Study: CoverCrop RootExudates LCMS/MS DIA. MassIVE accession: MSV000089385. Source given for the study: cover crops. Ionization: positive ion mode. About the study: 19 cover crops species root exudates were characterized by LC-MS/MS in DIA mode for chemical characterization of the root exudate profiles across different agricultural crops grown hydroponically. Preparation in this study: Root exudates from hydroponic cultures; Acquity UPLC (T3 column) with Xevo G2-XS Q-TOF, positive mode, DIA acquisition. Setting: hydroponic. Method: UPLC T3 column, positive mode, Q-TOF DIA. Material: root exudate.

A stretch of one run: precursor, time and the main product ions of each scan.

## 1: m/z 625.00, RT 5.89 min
112.112(0.148)
114.092(0.358)
149.023(0.154)
207.066(0.129)
211.112(0.544)
240.175(0.215)
252.175(0.160)
265.141(0.167)
285.185(0.981)
286.189(0.173)
289.141(0.129)
296.201(0.488)
307.192(0.202)
312.196(0.581)
313.184(0.454)
315.162(0.246)
321.167(0.204)
322.217(0.166)
353.174(0.203)
378.279(1.000)
379.283(0.270)
395.230(0.562)
396.236(0.136)
412.285(0.178)
416.316(0.525)
417.319(0.141)
464.260(0.120)
519.277(0.119)

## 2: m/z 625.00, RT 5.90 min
112.113(0.092)
114.092(0.238)
149.024(0.102)
207.066(0.084)
211.112(0.356)
240.175(0.120)
252.175(0.101)
265.141(0.124)
277.145(0.089)
285.185(0.201)
296.201(0.453)
297.202(0.110)
307.192(0.244)
312.196(0.344)
313.186(0.187)
315.160(0.123)
321.167(0.144)
322.216(0.192)
378.279(1.000)
379.282(0.277)
394.275(0.075)
395.231(0.389)
396.238(0.101)
412.284(0.084)
416.316(0.347)
417.319(0.085)
464.259(0.103)
563.301(0.106)

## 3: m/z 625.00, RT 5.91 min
112.112(0.068)
114.092(0.162)
149.024(0.090)
207.066(0.065)
211.112(0.268)
239.131(0.074)
240.175(0.079)
265.142(0.089)
277.144(0.056)
282.243(0.062)
296.201(0.461)
297.204(0.104)
307.193(0.284)
308.196(0.063)
312.196(0.220)
313.182(0.079)
315.160(0.062)
321.167(0.090)
322.218(0.226)
323.221(0.067)
378.280(1.000)
379.282(0.277)
394.273(0.079)
395.232(0.226)
416.316(0.169)
449.280(0.067)
464.258(0.084)
563.304(0.127)

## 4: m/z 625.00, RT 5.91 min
112.112(0.051)
114.091(0.132)
149.024(0.100)
207.067(0.072)
211.075(0.059)
211.112(0.213)
239.131(0.075)
240.175(0.055)
265.142(0.067)
282.243(0.060)
296.201(0.467)
297.203(0.109)
307.193(0.271)
308.196(0.061)
312.196(0.145)
313.187(0.071)
321.168(0.062)
322.217(0.222)
323.221(0.059)
378.279(1.000)
379.283(0.273)
394.274(0.074)
395.232(0.111)
403.100(0.053)
416.315(0.069)
449.279(0.083)
464.258(0.067)
563.304(0.128)

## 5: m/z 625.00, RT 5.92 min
114.092(0.146)
149.023(0.159)
207.066(0.087)
211.075(0.121)
211.112(0.250)
227.107(0.065)
239.130(0.070)
265.142(0.070)
282.243(0.061)
296.201(0.515)
297.203(0.119)
307.193(0.270)
308.196(0.062)
312.196(0.137)
313.186(0.075)
315.160(0.060)
321.168(0.061)
322.217(0.225)
323.221(0.063)
378.279(1.000)
379.283(0.263)
394.273(0.066)
403.100(0.086)
418.331(0.075)
434.256(0.066)
449.279(0.124)
557.163(0.098)
563.304(0.111)

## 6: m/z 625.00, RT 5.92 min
112.112(0.089)
114.092(0.208)
149.024(0.303)
197.097(0.101)
207.066(0.132)
211.075(0.205)
211.112(0.386)
227.107(0.243)
229.048(0.105)
252.175(0.087)
265.142(0.108)
296.201(0.618)
297.202(0.148)
307.193(0.264)
312.196(0.163)
313.184(0.095)
315.163(0.131)
321.169(0.090)
322.217(0.205)
339.160(0.095)
341.173(0.104)
378.279(1.000)
379.283(0.264)
403.101(0.137)
418.332(0.103)
434.256(0.087)
449.280(0.164)
557.163(0.341)

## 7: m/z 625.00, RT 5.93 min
112.113(0.156)
114.092(0.356)
149.024(0.508)
152.062(0.147)
153.069(0.145)
197.096(0.183)
207.066(0.204)
211.075(0.323)
211.112(0.688)
227.107(0.673)
252.175(0.149)
296.201(0.740)
297.190(0.251)
307.193(0.251)
312.196(0.218)
315.159(0.199)
321.167(0.168)
322.217(0.195)
339.158(0.161)
341.172(0.193)
357.168(0.152)
378.279(0.811)
379.283(0.237)
396.216(0.246)
403.100(0.189)
449.279(0.187)
557.163(1.000)
558.166(0.244)

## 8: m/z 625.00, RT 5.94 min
112.112(0.098)
114.092(0.233)
149.023(0.282)
152.062(0.092)
196.089(0.091)
197.096(0.121)
207.066(0.105)
211.075(0.122)
211.112(0.481)
212.115(0.087)
227.107(0.500)
240.175(0.099)
241.086(0.112)
241.122(0.090)
252.174(0.090)
296.201(0.328)
297.189(0.176)
312.196(0.158)
313.183(0.117)
315.161(0.122)
321.167(0.122)
338.211(0.141)
341.173(0.105)
357.167(0.088)
378.280(0.214)
396.217(0.243)
557.163(1.000)
558.166(0.260)

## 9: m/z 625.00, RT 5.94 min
112.112(0.065)
114.092(0.154)
123.081(0.058)
149.023(0.151)
152.062(0.067)
153.069(0.060)
196.089(0.073)
197.096(0.086)
207.066(0.064)
211.112(0.359)
212.114(0.062)
227.107(0.290)
240.175(0.071)
241.086(0.114)
252.174(0.061)
296.201(0.125)
297.189(0.089)
312.196(0.136)
313.183(0.107)
321.168(0.098)
338.212(0.144)
378.279(0.053)
396.217(0.174)
412.285(0.100)
515.226(0.121)
557.163(1.000)
558.165(0.261)
559.170(0.056)

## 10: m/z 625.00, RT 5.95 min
112.113(0.051)
114.092(0.112)
123.081(0.040)
149.024(0.094)
152.062(0.049)
153.069(0.042)
196.088(0.055)
197.096(0.071)
207.067(0.046)
211.112(0.276)
212.115(0.047)
227.107(0.135)
240.175(0.051)
241.086(0.089)
252.175(0.044)
296.201(0.048)
297.188(0.043)
312.196(0.104)
313.183(0.106)
321.167(0.083)
330.207(0.070)
338.211(0.123)
396.217(0.096)
412.285(0.085)
515.225(0.151)
557.163(1.000)
558.166(0.270)
559.168(0.056)

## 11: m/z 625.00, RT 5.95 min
112.112(0.048)
114.092(0.110)
123.081(0.042)
149.024(0.085)
152.063(0.047)
196.089(0.048)
197.096(0.068)
207.066(0.045)
211.112(0.286)
212.115(0.053)
227.107(0.068)
240.175(0.045)
241.087(0.067)
254.192(0.044)
256.206(0.043)
285.185(0.045)
306.222(0.049)
312.196(0.093)
313.183(0.114)
321.168(0.090)
330.206(0.135)
338.212(0.110)
396.217(0.051)
412.285(0.085)
515.226(0.162)
557.163(1.000)
558.167(0.264)
559.169(0.054)

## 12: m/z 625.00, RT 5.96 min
112.112(0.064)
114.092(0.142)
149.024(0.110)
152.063(0.063)
153.070(0.060)
196.090(0.079)
197.096(0.081)
207.066(0.068)
211.112(0.411)
212.116(0.071)
240.175(0.063)
252.175(0.056)
254.191(0.096)
282.243(0.067)
306.222(0.068)
312.196(0.103)
313.182(0.140)
321.168(0.121)
330.206(0.242)
331.207(0.062)
337.174(0.060)
338.211(0.093)
412.285(0.090)
418.332(0.057)
513.138(0.057)
515.226(0.164)
557.163(1.000)
558.167(0.254)

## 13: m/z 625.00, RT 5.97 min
112.112(0.130)
114.091(0.262)
149.024(0.207)
153.069(0.112)
196.090(0.143)
197.096(0.133)
207.066(0.136)
211.112(0.800)
212.115(0.138)
252.175(0.115)
254.191(0.238)
256.206(0.108)
282.243(0.131)
289.142(0.108)
312.196(0.151)
313.182(0.228)
321.168(0.200)
330.206(0.417)
337.177(0.122)
389.251(0.125)
403.100(0.107)
412.284(0.142)
418.331(0.245)
479.262(0.146)
513.137(0.187)
515.225(0.155)
557.163(1.000)
558.166(0.251)

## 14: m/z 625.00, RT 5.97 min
112.112(0.138)
114.092(0.317)
149.024(0.247)
153.070(0.131)
196.089(0.175)
197.096(0.156)
207.066(0.165)
211.112(1.000)
212.116(0.154)
252.175(0.152)
254.191(0.248)
256.206(0.127)
265.141(0.150)
282.243(0.129)
312.197(0.142)
313.182(0.203)
321.168(0.200)
330.207(0.342)
337.177(0.138)
366.215(0.127)
389.251(0.151)
403.100(0.144)
412.285(0.159)
418.332(0.471)
419.336(0.123)
479.263(0.182)
513.137(0.333)
557.164(0.483)

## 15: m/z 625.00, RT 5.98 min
112.113(0.149)
114.092(0.308)
149.024(0.190)
153.069(0.135)
196.090(0.178)
197.096(0.183)
207.066(0.146)
211.112(1.000)
212.116(0.164)
252.175(0.159)
254.191(0.180)
256.207(0.128)
265.142(0.174)
313.182(0.162)
321.167(0.162)
330.206(0.156)
337.176(0.142)
366.224(0.128)
389.251(0.163)
395.268(0.132)
403.100(0.122)
412.285(0.157)
418.331(0.496)
419.335(0.125)
426.263(0.144)
479.263(0.169)
513.137(0.315)
557.164(0.162)

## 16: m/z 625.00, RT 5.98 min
112.113(0.116)
114.092(0.305)
149.024(0.145)
152.062(0.119)
152.107(0.108)
153.069(0.128)
196.089(0.183)
197.096(0.157)
207.066(0.117)
211.112(1.000)
212.115(0.168)
252.175(0.164)
254.192(0.134)
256.206(0.110)
265.142(0.190)
313.181(0.150)
321.168(0.142)
337.176(0.147)
366.223(0.155)
378.279(0.143)
389.251(0.227)
395.268(0.181)
412.284(0.152)
418.331(0.364)
426.264(0.193)
479.261(0.111)
486.271(0.131)
513.137(0.226)

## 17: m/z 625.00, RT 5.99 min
112.113(0.112)
114.092(0.292)
152.062(0.112)
152.107(0.104)
153.070(0.125)
196.089(0.169)
197.096(0.132)
211.112(1.000)
212.116(0.157)
252.176(0.176)
256.206(0.108)
265.142(0.160)
296.201(0.131)
312.196(0.107)
313.182(0.134)
321.168(0.128)
328.190(0.113)
337.177(0.138)
366.223(0.151)
368.222(0.132)
378.280(0.240)
389.251(0.304)
395.268(0.201)
412.286(0.156)
418.332(0.220)
426.264(0.186)
486.273(0.138)
513.138(0.116)

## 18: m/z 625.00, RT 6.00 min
112.112(0.099)
114.092(0.276)
123.081(0.094)
152.063(0.109)
153.069(0.128)
196.089(0.187)
211.112(1.000)
212.115(0.155)
252.175(0.179)
256.207(0.101)
265.143(0.128)
296.201(0.203)
312.196(0.105)
313.181(0.130)
321.168(0.118)
328.191(0.230)
337.176(0.144)
366.222(0.101)
368.222(0.117)
378.279(0.382)
379.282(0.115)
389.250(0.365)
395.268(0.149)
412.284(0.165)
418.331(0.097)
426.264(0.123)
456.103(0.117)
486.273(0.110)

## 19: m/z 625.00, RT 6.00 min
112.112(0.109)
114.092(0.241)
152.062(0.095)
153.069(0.117)
196.089(0.175)
211.112(1.000)
212.115(0.169)
244.206(0.084)
252.175(0.194)
254.190(0.083)
256.205(0.096)
296.201(0.262)
310.180(0.145)
312.196(0.124)
313.184(0.134)
321.168(0.097)
328.191(0.279)
337.178(0.143)
365.194(0.084)
378.280(0.559)
379.283(0.155)
389.250(0.390)
395.268(0.110)
412.284(0.177)
439.256(0.126)
456.103(0.203)
563.302(0.095)
607.330(0.131)

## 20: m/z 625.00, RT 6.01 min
112.112(0.080)
114.092(0.242)
152.062(0.098)
153.070(0.108)
196.089(0.183)
211.112(1.000)
212.115(0.154)
227.108(0.083)
252.175(0.186)
254.190(0.082)
256.205(0.091)
296.201(0.336)
297.202(0.085)
310.180(0.419)
311.184(0.095)
312.195(0.118)
313.182(0.115)
321.166(0.087)
328.191(0.245)
337.178(0.147)
378.280(0.730)
379.282(0.204)
389.251(0.414)
412.285(0.204)
439.258(0.176)
456.103(0.195)
563.303(0.129)
607.329(0.187)

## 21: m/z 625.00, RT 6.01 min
114.092(0.208)
152.062(0.098)
153.069(0.103)
165.070(0.088)
196.090(0.167)
211.112(0.935)
212.115(0.158)
227.107(0.124)
252.175(0.147)
256.207(0.086)
278.154(0.171)
279.164(0.099)
296.201(0.310)
310.180(1.000)
311.184(0.230)
312.194(0.111)
313.182(0.117)
328.191(0.140)
337.177(0.135)
378.279(0.660)
379.283(0.186)
389.251(0.432)
390.255(0.091)
412.285(0.197)
439.257(0.187)
456.103(0.131)
563.303(0.125)
607.329(0.201)

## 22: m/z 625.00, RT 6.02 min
114.092(0.097)
152.062(0.050)
153.070(0.059)
165.070(0.047)
194.098(0.043)
196.089(0.092)
211.112(0.488)
212.115(0.076)
227.107(0.064)
237.156(0.048)
252.176(0.060)
278.155(0.160)
279.162(0.069)
294.185(0.053)
296.201(0.118)
310.181(1.000)
311.184(0.220)
312.192(0.063)
313.182(0.056)
337.177(0.078)
378.279(0.250)
379.282(0.066)
389.251(0.259)
390.255(0.048)
412.285(0.122)
439.258(0.081)
563.304(0.053)
607.330(0.079)

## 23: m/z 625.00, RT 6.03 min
114.092(0.062)
152.062(0.038)
153.070(0.040)
165.070(0.032)
193.093(0.030)
194.097(0.036)
196.090(0.063)
211.112(0.338)
212.115(0.053)
227.107(0.036)
252.175(0.033)
278.154(0.160)
279.161(0.061)
294.186(0.050)
296.201(0.050)
310.180(1.000)
310.359(0.034)
311.184(0.216)
312.192(0.043)
313.182(0.037)
337.177(0.053)
378.280(0.098)
389.251(0.202)
390.254(0.039)
394.274(0.034)
396.217(0.049)
412.284(0.102)
439.259(0.039)

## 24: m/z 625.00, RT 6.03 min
114.092(0.054)
152.062(0.035)
153.069(0.040)
194.097(0.029)
196.089(0.060)
197.095(0.026)
211.112(0.332)
212.115(0.053)
227.107(0.029)
278.155(0.153)
279.161(0.056)
294.186(0.052)
295.176(0.031)
310.181(1.000)
310.359(0.034)
311.184(0.218)
312.191(0.042)
313.181(0.037)
337.177(0.050)
338.210(0.056)
378.280(0.040)
389.251(0.192)
390.254(0.033)
394.274(0.037)
396.217(0.063)
412.285(0.113)
413.288(0.029)
601.193(0.040)

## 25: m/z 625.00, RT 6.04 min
114.092(0.066)
152.062(0.043)
153.069(0.051)
193.095(0.034)
194.097(0.035)
196.089(0.077)
197.095(0.050)
211.112(0.404)
212.115(0.069)
278.154(0.142)
279.161(0.058)
294.185(0.044)
295.172(0.048)
310.180(1.000)
311.184(0.217)
312.191(0.045)
313.182(0.043)
337.178(0.062)
338.210(0.171)
339.214(0.037)
389.251(0.213)
390.254(0.041)
394.274(0.045)
396.217(0.079)
412.285(0.152)
413.287(0.039)
601.190(0.108)
602.194(0.033)

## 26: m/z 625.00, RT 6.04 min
114.092(0.094)
149.024(0.052)
152.062(0.076)
153.069(0.079)
168.092(0.050)
196.089(0.116)
197.096(0.095)
211.112(0.630)
212.115(0.109)
278.154(0.135)
279.160(0.058)
295.171(0.093)
310.181(1.000)
311.183(0.210)
312.193(0.054)
313.181(0.067)
337.178(0.097)
338.211(0.495)
339.215(0.112)
351.160(0.062)
389.251(0.327)
390.255(0.061)
394.273(0.057)
396.217(0.076)
412.284(0.234)
413.288(0.070)
601.190(0.303)
602.194(0.088)

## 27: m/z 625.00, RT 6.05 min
114.092(0.145)
149.024(0.110)
152.062(0.117)
153.069(0.124)
168.092(0.071)
196.089(0.194)
197.095(0.134)
211.112(1.000)
212.115(0.166)
229.123(0.071)
278.154(0.106)
282.242(0.069)
295.170(0.166)
310.180(0.805)
311.184(0.178)
313.181(0.091)
337.177(0.157)
338.211(0.949)
339.214(0.227)
351.160(0.095)
389.251(0.540)
390.254(0.092)
394.273(0.075)
396.217(0.072)
412.284(0.374)
413.288(0.103)
601.189(0.713)
602.192(0.207)

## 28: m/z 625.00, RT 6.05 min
114.091(0.131)
149.023(0.154)
152.062(0.096)
153.069(0.108)
165.070(0.064)
168.093(0.067)
196.089(0.177)
197.095(0.104)
207.065(0.073)
211.112(0.964)
212.115(0.160)
229.123(0.074)
256.206(0.061)
295.170(0.156)
310.180(0.354)
311.183(0.076)
313.182(0.085)
337.177(0.149)
338.211(0.835)
339.214(0.189)
351.164(0.072)
389.251(0.534)
390.255(0.096)
412.285(0.349)
413.287(0.097)
601.189(1.000)
602.193(0.290)
603.195(0.063)

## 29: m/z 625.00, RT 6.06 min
114.092(0.109)
149.024(0.143)
152.062(0.073)
153.070(0.095)
168.093(0.058)
196.089(0.148)
197.095(0.065)
207.066(0.070)
211.112(0.803)
212.115(0.129)
229.123(0.061)
254.192(0.068)
295.169(0.095)
310.180(0.117)
313.182(0.078)
337.177(0.130)
338.211(0.455)
339.215(0.107)
340.226(0.079)
376.264(0.057)
389.251(0.408)
390.254(0.075)
412.285(0.279)
413.288(0.077)
508.286(0.058)
601.189(1.000)
602.192(0.291)
603.195(0.069)

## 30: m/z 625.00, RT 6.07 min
114.092(0.127)
149.024(0.151)
152.063(0.079)
153.070(0.096)
168.093(0.062)
196.089(0.159)
207.066(0.076)
211.112(0.911)
212.116(0.151)
229.124(0.078)
254.191(0.106)
295.169(0.074)
313.181(0.072)
337.178(0.155)
338.211(0.274)
340.228(0.219)
341.234(0.074)
353.175(0.060)
361.239(0.063)
376.264(0.093)
389.251(0.388)
390.254(0.072)
412.285(0.339)
413.289(0.092)
508.285(0.064)
601.189(1.000)
602.193(0.284)
603.197(0.066)
